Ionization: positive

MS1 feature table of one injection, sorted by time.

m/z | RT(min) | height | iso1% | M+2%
141.021 | 1.36 | 2.2e1 | - | -
127.042 | 1.36 | 2.0e1 | - | -
118.083 | 1.36 | 1.3e1 | - | -
130.049 | 1.37 | 3.9e1 | - | -
263.018 | 1.37 | 3.6e1 | - | -
102.058 | 1.38 | 1.2e1 | - | -
128.950 | 1.39 | 2.4e1 | - | -
104.053 | 1.42 | 3.9e1 | - | -
401.952 | 1.42 | 2.0e1 | - | -
269.970 | 1.43 | 2.3e1 | - | -
123.055 | 1.45 | 3.1e1 | - | -
114.971 | 1.45 | 1.2e1 | - | -
419.967 | 1.49 | 1.5e1 | - | -
256.121 | 1.49 | 1.2e1 | - | -
405.979 | 1.50 | 4.9e1 | - | -
347.963 | 1.50 | 1.4e1 | - | -
222.061 | 1.51 | 7.4e1 | - | -
143.033 | 1.51 | 6.3e1 | - | -
462.985 | 1.51 | 5.2e1 | - | -
322.084 | 1.51 | 2.1e1 | - | -
134.044 | 1.51 | 1.6e1 | - | -
125.023 | 1.51 | 6.2e1 | - | -
123.006 | 1.51 | 2.2e1 | - | -
227.017 | 1.52 | 8.0e1 | - | -
141.017 | 1.52 | 5.5e1 | - | -
381.083 | 1.52 | 4.1e1 | - | -
113.024 | 1.53 | 7.4e1 | - | -
420.997 | 1.53 | 2.1e1 | - | -
391.989 | 1.53 | 2.1e1 | - | -
157.014 | 1.54 | 6.9e1 | - | -
215.017 | 1.54 | 4.3e1 | - | -
589.071 | 1.54 | 2.1e1 | - | -
223.066 | 1.54 | 1.7e1 | - | -
147.029 | 1.55 | 3.9e1 | - | -
440.983 | 1.56 | 5.0e1 | - | -
111.007 | 1.56 | 6.4e1 | - | -
230.992 | 1.56 | 3.8e1 | - | -
263.957 | 1.56 | 3.2e1 | - | -
111.011 | 1.57 | 6.3e1 | - | -
394.990 | 1.57 | 4.3e1 | - | -
201.959 | 1.57 | 2.8e1 | - | -
409.019 | 1.57 | 2.8e1 | - | -
391.969 | 1.57 | 2.7e1 | - | -
193.034 | 1.57 | 1.5e1 | - | -
588.056 | 1.57 | 1.2e1 | - | -
187.105 | 1.59 | 1.9e1 | - | -
229.157 | 1.61 | 2.7e1 | - | -
115.038 | 1.61 | 1.5e1 | - | -
175.114 | 1.61 | 1.3e1 | - | -
114.972 | 1.62 | 1.3e1 | - | -
365.106 | 1.62 | 1.2e1 | - | -
158.966 | 1.62 | 3.8e1 | - | -
141.957 | 1.64 | 4.1e1 | - | -
143.959 | 1.67 | 2.0e1 | - | -
203.054 | 1.67 | 1.4e1 | - | -
293.580 | 1.67 | 1.3e1 | - | -
114.976 | 1.67 | 1.2e1 | - | -
322.094 | 1.68 | 1.3e1 | - | -
187.942 | 1.69 | 1.4e1 | - | -
544.136 | 1.70 | 2.8e1 | - | -
153.042 | 1.71 | 1.5e1 | - | -
104.104 | 1.71 | 1.4e1 | - | -
228.968 | 1.72 | 4.7e1 | - | -
143.953 | 1.72 | 1.4e1 | - | -
346.121 | 1.72 | 1.4e1 | - | -
213.963 | 1.72 | 1.2e1 | - | -
141.960 | 1.73 | 5.5e1 | - | -
673.187 | 1.73 | 3.3e1 | - | -
256.124 | 1.73 | 2.1e1 | - | -
128.948 | 1.74 | 2.6e1 | - | -
182.086 | 1.75 | 2.0e1 | - | -
169.013 | 1.75 | 1.8e1 | - | -
166.060 | 1.78 | 6.6e1 | - | -
143.032 | 1.78 | 1.6e1 | - | -
121.063 | 1.78 | 3.7e1 | - | -
160.108 | 1.78 | 1.7e1 | - | -
121.066 | 1.79 | 4.1e1 | - | -
148.063 | 1.79 | 2.3e1 | - | -
124.050 | 1.80 | 4.2e1 | - | -
139.006 | 1.80 | 1.3e1 | - | -
696.079 | 1.81 | 4.3e1 | - | -
556.138 | 1.81 | 2.9e1 | - | -
117.934 | 1.81 | 1.3e1 | - | -
190.070 | 1.82 | 3.8e1 | - | -
313.576 | 1.82 | 2.8e1 | - | -
114.972 | 1.82 | 1.3e1 | - | -
539.133 | 1.82 | 1.3e1 | - | -
333.143 | 1.83 | 4.6e1 | - | -
308.078 | 1.83 | 2.7e1 | - | -
229.153 | 1.84 | 6.0e1 | - | -
114.040 | 1.84 | 3.2e1 | - | -
542.059 | 1.84 | 7.5e1 | - | -
158.962 | 1.85 | 5.1e1 | - | -
166.060 | 1.88 | 6.7e1 | - | -
666.071 | 1.88 | 3.7e1 | - | -
484.119 | 1.89 | 7.4e1 | - | -
119.049 | 1.89 | 5.2e1 | - | -
229.156 | 1.89 | 4.6e1 | - | -
304.150 | 1.89 | 2.4e1 | - | -
355.074 | 1.89 | 5.2e1 | - | -
241.155 | 1.89 | 4.6e1 | - | -
218.960 | 1.89 | 1.2e1 | - | -
219.135 | 1.90 | 3.4e1 | - | -
217.958 | 1.90 | 3.2e1 | - | -
215.972 | 1.90 | 1.5e1 | - | -
152.059 | 1.91 | 5.5e1 | - | -
189.955 | 1.91 | 3.8e1 | - | -
261.944 | 1.91 | 1.4e1 | - | -
113.032 | 1.92 | 1.4e1 | - | -
145.953 | 1.93 | 1.3e1 | - | -
169.010 | 1.95 | 5.3e1 | - | -
121.064 | 1.98 | 2.3e1 | - | -
137.063 | 1.99 | 7.8e1 | - | -
588.110 | 1.99 | 7.1e1 | - | -
247.127 | 1.99 | 3.5e1 | - | -
158.965 | 2.00 | 5.5e1 | - | -
128.951 | 2.03 | 3.0e1 | - | -
114.969 | 2.03 | 1.4e1 | - | -
116.070 | 2.04 | 4.1e1 | - | -
322.083 | 2.04 | 1.6e1 | - | -
186.954 | 2.05 | 1.4e1 | - | -
133.105 | 2.05 | 5.6e1 | - | -
288.199 | 2.05 | 3.2e1 | - | -
285.100 | 2.05 | 2.5e1 | - | -
239.101 | 2.09 | 3.6e1 | - | -
261.140 | 2.11 | 3.6e1 | - | -
130.966 | 2.11 | 3.4e1 | - | -
114.972 | 2.12 | 1.5e1 | - | -
111.021 | 2.13 | 1.3e1 | - | -
171.028 | 2.14 | 2.7e1 | - | -
550.120 | 2.14 | 1.3e1 | - | -
186.957 | 2.15 | 2.4e1 | - | -
113.965 | 2.16 | 4.8e1 | - | -
158.963 | 2.18 | 7.5e1 | - | -
481.116 | 2.22 | 2.3e1 | - | -
112.960 | 2.22 | 1.6e1 | - | -
186.961 | 2.23 | 1.9e1 | - | -
141.959 | 2.25 | 5.2e1 | - | -
160.074 | 2.27 | 7.4e1 | - | -
203.138 | 2.27 | 3.8e1 | - | -
206.102 | 2.27 | 1.6e1 | - | -
115.966 | 2.27 | 1.3e1 | - | -
186.958 | 2.29 | 2.4e1 | - | -
253.127 | 2.29 | 1.3e1 | - | -
158.964 | 2.31 | 7.0e1 | - | -
538.125 | 2.31 | 6.1e1 | - | -
157.999 | 2.31 | 1.2e1 | - | -
128.952 | 2.32 | 3.9e1 | - | -
189.124 | 2.33 | 5.9e1 | - | -
114.973 | 2.35 | 1.4e1 | - | -
179.052 | 2.37 | 2.1e1 | - | -
297.108 | 2.37 | 1.6e1 | - | -
141.052 | 2.37 | 1.2e1 | - | -
215.137 | 2.38 | 2.2e1 | - | -
305.123 | 2.43 | 5.8e1 | - | -
535.127 | 2.43 | 1.2e1 | - | -
581.143 | 2.44 | 1.5e1 | - | -
103.075 | 2.44 | 6.6e1 | - | -
328.199 | 2.44 | 3.9e1 | - | -
295.087 | 2.44 | 2.4e1 | - | -
321.098 | 2.44 | 1.7e1 | - | -
265.118 | 2.44 | 1.2e1 | - | -
128.950 | 2.49 | 3.6e1 | - | -
145.929 | 2.50 | 1.9e1 | - | -
114.973 | 2.53 | 1.1e1 | - | -
186.954 | 2.55 | 2.3e1 | - | -
452.172 | 2.57 | 3.4e1 | - | -
168.088 | 2.57 | 1.5e1 | - | -
219.130 | 2.58 | 2.0e1 | - | -
128.951 | 2.59 | 3.7e1 | - | -
379.158 | 2.60 | 5.6e1 | - | -
137.062 | 2.60 | 2.7e1 | - | -
195.123 | 2.60 | 2.5e1 | - | -
100.078 | 2.60 | 1.6e1 | - | -
434.158 | 2.60 | 6.5e1 | - | -
344.085 | 2.60 | 4.8e1 | - | -
435.154 | 2.60 | 1.4e1 | - | -
434.164 | 2.61 | 7.1e1 | - | -
130.968 | 2.61 | 4.8e1 | - | -
186.961 | 2.61 | 2.7e1 | - | -
398.150 | 2.62 | 1.3e1 | - | -
206.048 | 2.63 | 2.1e1 | - | -
318.196 | 2.66 | 2.4e1 | - | -
370.001 | 2.66 | 6.5e1 | - | -
132.102 | 2.66 | 1.6e1 | - | -
422.151 | 2.66 | 1.5e1 | - | -
117.104 | 2.66 | 1.4e1 | - | -
195.118 | 2.68 | 2.8e1 | - | -
217.101 | 2.69 | 2.5e1 | - | -
114.074 | 2.69 | 1.5e1 | - | -
173.128 | 2.74 | 1.9e1 | - | -
141.961 | 2.75 | 4.0e1 | - | -
281.148 | 2.75 | 2.5e1 | - | -
177.054 | 2.77 | 1.5e1 | - | -
308.099 | 2.79 | 3.5e1 | - | -
141.958 | 2.82 | 3.8e1 | - | -
117.938 | 2.85 | 1.7e1 | - | -
132.101 | 2.87 | 3.3e1 | - | -
128.953 | 2.88 | 4.4e1 | - | -
111.020 | 2.88 | 2.3e1 | - | -
141.961 | 2.89 | 4.1e1 | - | -
231.170 | 2.90 | 5.0e1 | - | -
363.163 | 2.92 | 3.3e1 | - | -
247.130 | 2.93 | 2.2e1 | - | -
476.164 | 2.93 | 1.7e1 | - | -
135.103 | 2.94 | 6.9e1 | - | -
243.134 | 2.94 | 5.4e1 | - | -
342.216 | 2.95 | 5.4e1 | - | -
111.017 | 2.99 | 1.7e1 | - | -
111.986 | 3.00 | 1.2e1 | - | -
113.963 | 3.02 | 5.1e1 | - | -
115.963 | 3.04 | 1.4e1 | - | -
239.155 | 3.05 | 2.0e1 | - | -
141.961 | 3.06 | 3.3e1 | - | -
111.983 | 3.06 | 1.6e1 | - | -
114.974 | 3.07 | 1.6e1 | - | -
111.022 | 3.09 | 2.2e1 | - | -
231.171 | 3.09 | 6.5e1 | - | -
253.122 | 3.09 | 4.9e1 | - | -
434.173 | 3.10 | 1.2e1 | - | -
229.158 | 3.11 | 6.0e1 | - | -
110.015 | 3.11 | 1.3e1 | - | -
189.021 | 3.14 | 3.6e1 | - | -
160.990 | 3.14 | 1.3e1 | - | -
117.090 | 3.15 | 3.5e1 | - | -
114.968 | 3.17 | 1.7e1 | - | -
186.954 | 3.18 | 2.3e1 | - | -
263.141 | 3.20 | 1.6e1 | - | -
353.086 | 3.24 | 5.7e1 | - | -
308.176 | 3.25 | 2.0e1 | - | -
743.198 | 3.26 | 2.1e1 | - | -
128.954 | 3.29 | 4.4e1 | - | -
141.961 | 3.29 | 4.2e1 | - | -
186.958 | 3.31 | 3.4e1 | - | -
339.080 | 3.31 | 1.3e1 | - | -
169.045 | 3.33 | 1.7e1 | - | -
111.986 | 3.35 | 1.4e1 | - | -
156.968 | 3.35 | 1.3e1 | - | -
261.142 | 3.36 | 2.4e1 | - | -
158.004 | 3.36 | 1.2e1 | - | -
112.016 | 3.36 | 1.2e1 | - | -
209.153 | 3.37 | 3.9e1 | - | -
389.226 | 3.37 | 1.2e1 | - | -
417.236 | 3.37 | 1.3e1 | - | -
117.090 | 3.39 | 1.2e1 | - | -
599.157 | 3.41 | 4.3e1 | 38 | -
145.934 | 3.41 | 1.3e1 | - | -
114.970 | 3.41 | 1.2e1 | - | -
159.966 | 3.42 | 1.2e1 | - | -
186.958 | 3.46 | 2.6e1 | - | -
259.113 | 3.47 | 1.5e1 | - | -
130.967 | 3.48 | 5.8e1 | - | -
787.227 | 3.48 | 4.7e1 | - | -
111.022 | 3.49 | 2.1e1 | - | -
186.954 | 3.49 | 2.1e1 | - | -
279.130 | 3.49 | 1.2e1 | - | -
113.963 | 3.50 | 5.1e1 | - | -
141.962 | 3.50 | 3.9e1 | - | -
111.979 | 3.50 | 1.8e1 | - | -
112.960 | 3.50 | 1.6e1 | - | -
114.966 | 3.52 | 1.3e1 | - | -
117.092 | 3.56 | 2.8e1 | - | -
594.798 | 3.56 | 1.4e1 | - | -
163.096 | 3.57 | 2.8e1 | - | -
130.968 | 3.59 | 5.2e1 | - | -
145.930 | 3.59 | 1.4e1 | - | -
111.992 | 3.59 | 1.2e1 | - | -
603.136 | 3.61 | 7.9e1 | - | -
607.601 | 3.61 | 7.6e1 | 98 | -
634.055 | 3.61 | 4.6e1 | 49 | -
609.607 | 3.61 | 1.9e1 | - | -
1215.214 | 3.62 | 6.7e1 | 52 | -
580.884 | 3.62 | 5.0e1 | - | -
1795.374 | 3.62 | 1.9e1 | - | -
158.003 | 3.64 | 1.8e1 | - | -
598.158 | 3.64 | 1.2e1 | - | -
437.172 | 3.65 | 2.7e1 | - | -
130.158 | 3.66 | 1.7e1 | - | -
212.166 | 3.68 | 2.5e1 | - | -
112.957 | 3.69 | 1.3e1 | - | -
452.166 | 3.70 | 4.1e1 | - | -
611.151 | 3.70 | 3.0e1 | - | -
171.992 | 3.70 | 1.2e1 | - | -
147.117 | 3.70 | 1.2e1 | - | -
111.019 | 3.70 | 2.6e1 | - | -
773.217 | 3.71 | 6.8e1 | - | -
583.164 | 3.72 | 8.0e1 | - | -
743.202 | 3.72 | 5.1e1 | - | -
111.985 | 3.72 | 2.4e1 | - | -
113.965 | 3.74 | 5.7e1 | - | -
141.958 | 3.75 | 3.5e1 | - | -
744.215 | 3.75 | 1.7e1 | - | -
128.951 | 3.75 | 3.8e1 | - | -
420.252 | 3.76 | 1.2e1 | - | -
186.958 | 3.77 | 3.4e1 | - | -
408.186 | 3.78 | 6.5e1 | - | -
128.956 | 3.79 | 3.7e1 | - | -
407.169 | 3.80 | 1.3e1 | - | -
607.605 | 3.81 | 7.0e1 | - | -
1219.192 | 3.81 | 1.7e1 | - | -
617.081 | 3.81 | 1.1e1 | - | -
680.072 | 3.81 | 7.4e1 | - | -
1183.273 | 3.81 | 5.7e1 | 53 | -
1795.367 | 3.81 | 4.9e1 | - | -
1218.214 | 3.81 | 2.5e1 | - | -
445.171 | 3.81 | 1.5e1 | - | -
581.716 | 3.82 | 5.0e1 | - | -
614.145 | 3.83 | 6.8e1 | - | -
607.108 | 3.83 | 2.5e1 | - | -
406.168 | 3.84 | 7.0e1 | - | -
677.083 | 3.84 | 1.3e1 | - | -
1213.161 | 3.84 | 1.2e1 | - | -
473.251 | 3.85 | 1.7e1 | - | -
925.130 | 3.85 | 1.4e1 | 111 | -
408.184 | 3.86 | 6.0e1 | - | -
111.023 | 3.86 | 2.3e1 | - | -
635.074 | 3.86 | 6.4e1 | - | -
318.036 | 3.86 | 3.2e1 | 31 | -
601.599 | 3.88 | 1.6e1 | - | -
423.166 | 3.88 | 1.6e1 | - | -
587.137 | 3.90 | 7.9e1 | - | -
1129.300 | 3.90 | 7.2e1 | - | -
592.112 | 3.90 | 3.7e1 | - | -
1182.222 | 3.90 | 3.2e1 | - | -
599.605 | 3.90 | 2.3e1 | - | -
601.106 | 3.90 | 2.2e1 | - | -
330.550 | 3.90 | 1.9e1 | - | -
620.074 | 3.90 | 1.1e1 | - | -
754.073 | 3.92 | 1.7e1 | - | -
209.152 | 3.93 | 7.7e1 | - | -
1243.312 | 3.93 | 4.5e1 | - | -
1833.458 | 3.93 | 4.3e1 | - | -
442.132 | 3.93 | 1.5e1 | - | -
388.346 | 3.93 | 1.3e1 | - | -
667.092 | 3.94 | 5.3e1 | - | -
447.095 | 3.94 | 4.9e1 | - | -
1277.251 | 3.94 | 4.3e1 | - | -
515.138 | 3.95 | 6.9e1 | - | -
634.137 | 3.95 | 4.3e1 | - | -
545.034 | 3.95 | 3.3e1 | - | -
625.145 | 3.95 | 2.7e1 | - | -
333.036 | 3.95 | 2.5e1 | - | -
349.142 | 3.96 | 1.6e1 | - | -
757.205 | 3.97 | 4.1e1 | - | -
757.218 | 3.97 | 7.4e1 | - | -
787.202 | 3.97 | 3.8e1 | - | -
640.271 | 3.97 | 3.2e1 | - | -
130.967 | 3.99 | 5.1e1 | - | -
552.299 | 3.99 | 4.6e1 | - | -
158.003 | 4.00 | 1.2e1 | - | -
111.981 | 4.01 | 1.2e1 | - | -
112.015 | 4.03 | 1.3e1 | - | -
128.953 | 4.03 | 4.3e1 | - | -
209.154 | 4.03 | 4.3e1 | - | -
411.200 | 4.03 | 1.3e1 | - | -
664.067 | 4.06 | 6.9e1 | - | -
659.104 | 4.06 | 2.5e1 | - | -
900.650 | 4.06 | 2.0e1 | - | -
618.062 | 4.07 | 7.5e1 | - | -
592.106 | 4.07 | 6.6e1 | - | -
665.081 | 4.07 | 5.4e1 | - | -
1184.225 | 4.07 | 4.7e1 | - | -
1746.346 | 4.07 | 4.3e1 | - | -
603.107 | 4.07 | 3.1e1 | - | -
445.105 | 4.07 | 3.1e1 | - | -
457.115 | 4.07 | 1.3e1 | - | -
114.970 | 4.07 | 1.2e1 | - | -
1747.378 | 4.08 | 5.4e1 | - | -
619.077 | 4.08 | 4.8e1 | - | -
584.108 | 4.08 | 2.7e1 | - | -
1151.290 | 4.08 | 6.5e1 | 67 | -
566.528 | 4.08 | 3.0e1 | - | -
727.209 | 4.09 | 8.0e1 | - | -
437.987 | 4.09 | 7.0e1 | 26 | -
434.021 | 4.10 | 3.9e1 | - | -
731.058 | 4.10 | 3.3e1 | - | -
1068.151 | 4.11 | 1.7e1 | - | -
128.956 | 4.12 | 2.9e1 | - | -
613.164 | 4.12 | 2.8e1 | - | -
471.088 | 4.13 | 4.3e1 | - | -
827.135 | 4.15 | 1.6e1 | - | -
805.184 | 4.16 | 3.9e1 | - | -
795.172 | 4.16 | 1.6e1 | - | -
788.169 | 4.16 | 1.6e1 | - | -
1130.299 | 4.17 | 4.9e1 | 42 | -
664.081 | 4.17 | 4.0e1 | - | -
625.150 | 4.17 | 3.7e1 | - | -
330.559 | 4.17 | 2.7e1 | - | -
1152.289 | 4.17 | 2.5e1 | - | -
610.269 | 4.17 | 2.5e1 | - | -
777.208 | 4.17 | 1.4e1 | - | -
695.617 | 4.17 | 1.3e1 | - | -
708.059 | 4.17 | 1.3e1 | - | -
1182.222 | 4.18 | 6.1e1 | 99 | -
588.146 | 4.18 | 5.1e1 | - | -
665.086 | 4.19 | 2.9e1 | - | -
569.175 | 4.19 | 2.4e1 | - | -
303.145 | 4.19 | 6.3e1 | - | -
310.035 | 4.19 | 2.1e1 | - | -
159.099 | 4.21 | 4.5e1 | - | -
